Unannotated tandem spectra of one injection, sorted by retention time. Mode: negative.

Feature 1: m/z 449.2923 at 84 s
main peaks (>20%): m/z 59.0129 / 79.9602 / 80.9611 / 122.9752 / 124.0058 / 135.0290 / 140.9851 / 159.0286 / 177.0702 / 180.0597 / 181.0019 / 201.0153 / 202.9927 / 223.0360 / 241.0072 / 255.2281 / 257.0093 / 259.0273 / 275.0175 / 281.2469 / 285.0114 / 303.0116

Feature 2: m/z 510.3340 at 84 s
main peaks (>20%): m/z 122.9798 / 124.0012 / 124.9686 / 140.9901 / 152.9995 / 153.9796 / 159.0251 / 179.9975 / 206.0132 / 221.0404 / 237.0010 / 255.2012 / 274.0373 / 297.1425 / 317.2132 / 362.0607 / 391.1071 / 428.2511 / 430.0590 / 430.1697 / 449.2701 / 466.1965

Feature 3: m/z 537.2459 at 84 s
main peaks (>20%): m/z 122.9752 / 478.2220 / 493.2492 / 510.3072
other peaks (<20%): m/z 61.9846 / 80.9143 / 159.0304 / 207.9987 / 227.0224 / 316.9905 / 373.1125 / 377.1872 / 389.1530 / 399.2700 / 450.1880 / 457.2884 / 464.2142 / 465.2200 / 476.2143 / 477.2146 / 491.2600 / 492.2478

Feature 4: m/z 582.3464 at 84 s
main peaks (>20%): m/z 122.9767 / 257.2256 / 301.2188 / 477.2330 / 493.2430 / 537.2047 / 564.2120 / 565.2440
other peaks (<20%): m/z 112.9511 / 121.9845 / 123.9777 / 215.1218 / 417.1623 / 464.1960 / 483.2320 / 491.2662 / 492.2416 / 502.0300 / 502.2631 / 510.2183 / 535.2197 / 536.2248

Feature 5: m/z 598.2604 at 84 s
main peaks (>20%): m/z 61.9891 / 122.9767
other peaks (<20%): m/z 112.9332 / 136.0057 / 153.9814 / 159.0322 / 207.0007 / 257.9271 / 280.0980 / 295.1039 / 297.1206 / 298.1001 / 301.2212 / 303.2343 / 325.1819 / 405.1943 / 417.1623 / 434.2512 / 435.2005 / 452.1730 / 486.1093 / 582.3339

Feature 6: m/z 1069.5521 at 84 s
main peaks (>20%): m/z 533.2643 / 535.2425
other peaks (<20%): m/z 283.1094 / 304.9571 / 382.1983 / 409.1359 / 452.0714 / 460.2412 / 482.1823 / 489.2219 / 491.2693 / 496.2781 / 527.5229 / 531.6041 / 533.5694 / 534.2740 / 535.8766 / 536.1923 / 537.2275 / 539.3044 / 540.2022 / 598.2167

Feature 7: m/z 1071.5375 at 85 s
main peaks (>20%): m/z 535.2457
other peaks (<20%): m/z 280.9712 / 445.9164 / 476.2173 / 485.2916 / 491.2413 / 516.0023 / 533.2578 / 534.2416 / 535.6685 / 535.8831 / 536.2476 / 537.2373 / 537.7325 / 539.3240 / 542.1179 / 604.0811 / 615.9548 / 629.1949 / 654.9497 / 663.1318 / 1069.4279

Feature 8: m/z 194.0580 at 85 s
main peaks (>20%): m/z 79.9577 / 80.9661 / 106.9804 / 124.0074
other peaks (<20%): m/z 41.9990 / 59.0139 / 86.0249 / 121.9891

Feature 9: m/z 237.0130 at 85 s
main peaks (>20%): m/z 79.9577 / 124.0074 / 176.0040
other peaks (<20%): m/z 59.0129 / 80.9661 / 96.0465 / 111.9898 / 150.0242

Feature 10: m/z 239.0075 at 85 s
main peaks (>20%): m/z 74.9920 / 79.9577 / 80.9636 / 124.0074 / 126.0013 / 176.0059 / 223.0276
other peaks (<20%): m/z 57.0379 / 59.0161 / 59.9699 / 73.0287 / 81.9567 / 82.9584 / 96.0479 / 96.9604 / 122.9783 / 125.0110 / 148.9898 / 150.0208 / 152.0258 / 177.9970 / 206.9885

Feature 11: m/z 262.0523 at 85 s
main peaks (>20%): m/z 79.9577 / 80.9636 / 121.9860 / 124.0074
other peaks (<20%): m/z 41.9980 / 59.0215 / 61.9902 / 81.9516 / 85.0268 / 91.0505 / 94.0340 / 94.9780 / 96.0011 / 99.0136 / 106.9818 / 110.0575 / 111.0208 / 112.0225 / 122.9783 / 130.0495 / 154.0895 / 223.0255

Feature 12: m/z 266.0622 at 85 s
main peaks (>20%): m/z 79.9564 / 80.9636 / 106.9818 / 158.0607
other peaks (<20%): m/z 81.9516 / 94.9808 / 96.9590 / 119.9781 / 122.9783 / 136.0057

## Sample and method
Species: Haliotis discus hannai
Acquired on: ABI Sciex 5600 TripleTOF
Preparation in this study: Hepatopancreas of three pooled abalones ground in liquid nitrogen, extracted with methanol:acetonitrile:water 2:2:1, dried and reconstituted; HILIC UHPLC (BEH Amide) on TripleTOF 6600, positive and negative mode.
Sample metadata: treatment: 31 °C acute heat for 3 hours; material: hepatopancreas; method: negative ion mode, HILIC; acclimation: 30 °C for 62 days; chromatography: HILIC; Acquity UPLC BEH Amide (100 x 2.1mm, 1.7µm)
Project: Metabolomics Adaptation of Juvenile Pacific Abalone Haliotis discus hannai to Heat Stress
